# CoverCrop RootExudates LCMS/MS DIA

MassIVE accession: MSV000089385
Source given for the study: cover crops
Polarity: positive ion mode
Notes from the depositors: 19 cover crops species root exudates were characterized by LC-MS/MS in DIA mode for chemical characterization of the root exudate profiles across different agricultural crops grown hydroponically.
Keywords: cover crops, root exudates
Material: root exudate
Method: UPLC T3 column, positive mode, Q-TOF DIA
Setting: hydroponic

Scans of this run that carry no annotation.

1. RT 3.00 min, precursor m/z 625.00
m/z (Th)|Relative (%)
108.045|22
112.112|100
136.076|18
138.055|57
147.045|44
152.068|30
166.051|19
167.084|29
177.055|19
201.048|17
279.094|17
281.148|17
303.142|30
319.137|43

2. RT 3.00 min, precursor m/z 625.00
m/z (Th)|Relative (%)
84.960|17
91.055|18
108.045|26
112.112|100
136.076|17
138.055|52
147.045|71
152.069|31
167.084|22
279.094|18
303.143|22
305.157|22
319.137|50
393.247|21

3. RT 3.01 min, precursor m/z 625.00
m/z (Th)|Relative (%)
108.045|25
112.113|100
138.056|44
147.045|87
152.068|31
167.084|25
201.049|18
249.158|20
279.094|19
303.143|18
305.158|27
319.137|55
332.185|19
393.247|21

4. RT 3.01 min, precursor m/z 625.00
m/z (Th)|Relative (%)
100.112|25
108.045|29
112.113|100
138.055|43
147.045|94
152.069|36
167.085|38
249.158|33
277.166|19
279.094|20
305.158|33
319.137|60
332.184|24
393.247|23

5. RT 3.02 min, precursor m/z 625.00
m/z (Th)|Relative (%)
100.112|31
108.045|29
112.112|100
138.055|45
147.045|71
152.068|36
165.070|20
167.085|47
229.087|22
249.158|48
305.157|42
319.137|65
332.183|28
393.248|27

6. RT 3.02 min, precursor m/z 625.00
m/z (Th)|Relative (%)
100.112|39
108.045|30
112.113|100
138.055|52
147.045|52
152.069|38
165.070|20
167.085|43
229.088|21
249.158|65
305.158|54
319.137|68
332.184|30
393.247|27

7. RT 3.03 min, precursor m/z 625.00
m/z (Th)|Relative (%)
100.113|48
108.045|34
112.113|100
138.055|67
147.046|34
152.069|36
167.085|35
229.087|20
249.158|86
279.094|22
305.158|75
319.137|72
332.184|33
393.247|29

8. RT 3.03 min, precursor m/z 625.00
m/z (Th)|Relative (%)
94.066|18
100.113|52
108.045|32
112.113|100
138.056|80
147.045|20
152.069|31
167.084|22
249.158|90
279.094|18
305.158|89
319.137|67
332.184|24
393.247|28

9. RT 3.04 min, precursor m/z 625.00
m/z (Th)|Relative (%)
83.086|14
94.066|16
100.112|49
108.045|29
112.112|86
138.055|77
141.066|15
152.070|27
249.158|84
279.095|16
305.158|100
319.137|53
332.184|17
393.247|24

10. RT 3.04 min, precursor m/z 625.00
m/z (Th)|Relative (%)
83.086|11
94.065|12
100.113|38
108.045|22
112.112|69
138.056|55
141.066|12
152.071|20
249.158|63
279.095|11
305.158|100
306.162|13
319.137|47
393.246|22

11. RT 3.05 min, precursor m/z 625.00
m/z (Th)|Relative (%)
83.086|11
100.112|30
108.045|18
112.112|61
126.128|10
138.056|31
141.067|15
152.071|19
249.158|53
279.094|11
305.158|100
306.161|14
319.137|43
393.247|19

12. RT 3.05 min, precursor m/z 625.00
m/z (Th)|Relative (%)
83.086|9
100.112|26
108.045|17
112.112|54
126.128|11
138.055|17
141.066|15
152.071|18
157.051|10
249.158|44
305.158|100
306.162|14
319.137|39
393.247|14

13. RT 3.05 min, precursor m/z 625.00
m/z (Th)|Relative (%)
83.086|8
100.112|25
108.045|17
112.113|47
126.128|11
138.057|8
141.066|16
152.070|15
157.051|8
249.158|39
305.158|100
306.162|14
319.137|32
393.247|11

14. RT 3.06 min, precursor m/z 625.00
m/z (Th)|Relative (%)
83.086|7
94.066|7
100.113|23
108.045|20
112.113|42
126.128|9
141.066|16
152.071|13
157.050|8
249.158|38
305.158|100
306.162|13
319.137|23
393.248|9

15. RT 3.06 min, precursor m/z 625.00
m/z (Th)|Relative (%)
94.065|6
100.112|24
108.045|24
112.113|35
126.129|7
141.066|18
152.071|11
157.051|8
249.158|42
250.161|6
305.158|100
306.162|14
319.137|16
393.247|8

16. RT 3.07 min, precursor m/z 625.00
m/z (Th)|Relative (%)
83.086|6
94.066|6
100.113|27
108.045|27
112.113|30
141.066|19
152.070|9
157.051|9
249.158|44
250.161|6
305.158|100
306.162|14
319.138|13
393.247|6

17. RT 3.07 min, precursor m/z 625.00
m/z (Th)|Relative (%)
83.086|6
94.065|6
100.113|24
108.045|21
112.112|29
141.066|20
147.045|8
152.070|10
157.050|9
249.158|41
305.158|100
306.162|14
319.137|10
393.247|6

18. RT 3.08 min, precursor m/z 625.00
m/z (Th)|Relative (%)
83.086|5
100.113|18
108.045|13
112.113|27
141.066|20
147.045|9
152.071|9
157.050|8
223.145|5
249.158|29
305.158|100
306.162|13
319.137|9
393.247|6

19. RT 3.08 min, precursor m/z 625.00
m/z (Th)|Relative (%)
100.113|13
108.045|7
112.113|25
127.098|5
141.066|20
147.045|9
152.071|11
157.050|6
223.145|5
249.158|17
305.158|100
306.162|13
319.137|9
393.247|6

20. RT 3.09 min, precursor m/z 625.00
m/z (Th)|Relative (%)
91.054|4
100.113|9
112.113|25
141.066|21
147.045|7
152.071|13
157.051|5
223.145|5
249.158|8
279.094|4
305.158|100
306.163|14
319.138|9
393.248|6

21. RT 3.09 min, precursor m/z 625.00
m/z (Th)|Relative (%)
91.055|4
100.113|6
112.112|23
130.051|4
141.066|22
147.045|5
152.071|15
157.051|4
223.144|5
279.094|4
305.158|100
306.162|14
319.137|10
393.247|6

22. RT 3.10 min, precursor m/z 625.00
m/z (Th)|Relative (%)
83.086|4
91.055|4
100.112|4
112.113|24
126.128|4
141.066|22
152.071|14
157.051|5
223.145|5
279.094|4
305.158|100
306.162|14
319.138|11
393.247|6

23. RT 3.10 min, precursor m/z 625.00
m/z (Th)|Relative (%)
83.087|4
112.113|23
126.128|3
141.066|22
152.070|11
157.051|5
223.145|5
261.132|3
279.095|4
305.158|100
306.162|14
319.137|11
333.117|4
393.248|6

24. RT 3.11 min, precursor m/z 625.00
m/z (Th)|Relative (%)
83.086|4
112.113|24
141.066|22
152.070|7
157.050|3
197.129|3
223.145|5
279.094|4
305.158|100
305.335|3
306.162|14
319.137|11
333.117|6
393.247|6

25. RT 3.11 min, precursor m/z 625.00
m/z (Th)|Relative (%)
112.113|24
141.066|22
152.070|5
197.129|3
223.145|4
261.131|3
275.111|3
279.094|3
305.158|100
305.335|3
306.162|14
319.137|11
333.117|9
393.248|7

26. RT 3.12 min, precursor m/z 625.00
m/z (Th)|Relative (%)
83.086|3
95.061|3
112.113|23
141.066|22
152.070|4
223.144|4
261.131|4
279.094|3
305.158|100
305.335|4
306.162|14
319.137|13
333.116|7
393.247|7

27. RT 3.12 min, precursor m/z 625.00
m/z (Th)|Relative (%)
91.055|3
112.113|22
141.066|21
152.069|4
223.145|5
261.131|5
279.094|3
305.158|100
305.335|3
306.162|14
319.137|19
320.141|3
333.117|5
393.247|7

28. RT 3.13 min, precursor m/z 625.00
m/z (Th)|Relative (%)
112.113|21
141.066|20
148.098|3
152.070|3
223.144|4
261.132|8
279.094|3
305.158|100
305.335|4
306.162|14
319.137|28
320.140|4
321.129|3
393.247|9

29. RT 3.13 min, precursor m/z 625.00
m/z (Th)|Relative (%)
95.061|3
112.113|19
141.066|18
152.069|3
167.084|3
223.145|4
261.132|7
279.095|3
305.158|100
305.335|4
306.162|14
319.137|26
320.141|3
393.248|9

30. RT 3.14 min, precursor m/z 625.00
m/z (Th)|Relative (%)
112.113|16
141.066|16
152.069|3
167.085|3
223.144|3
261.131|4
279.094|2
305.158|100
305.335|4
306.162|15
307.164|2
319.137|15
321.128|3
393.248|11
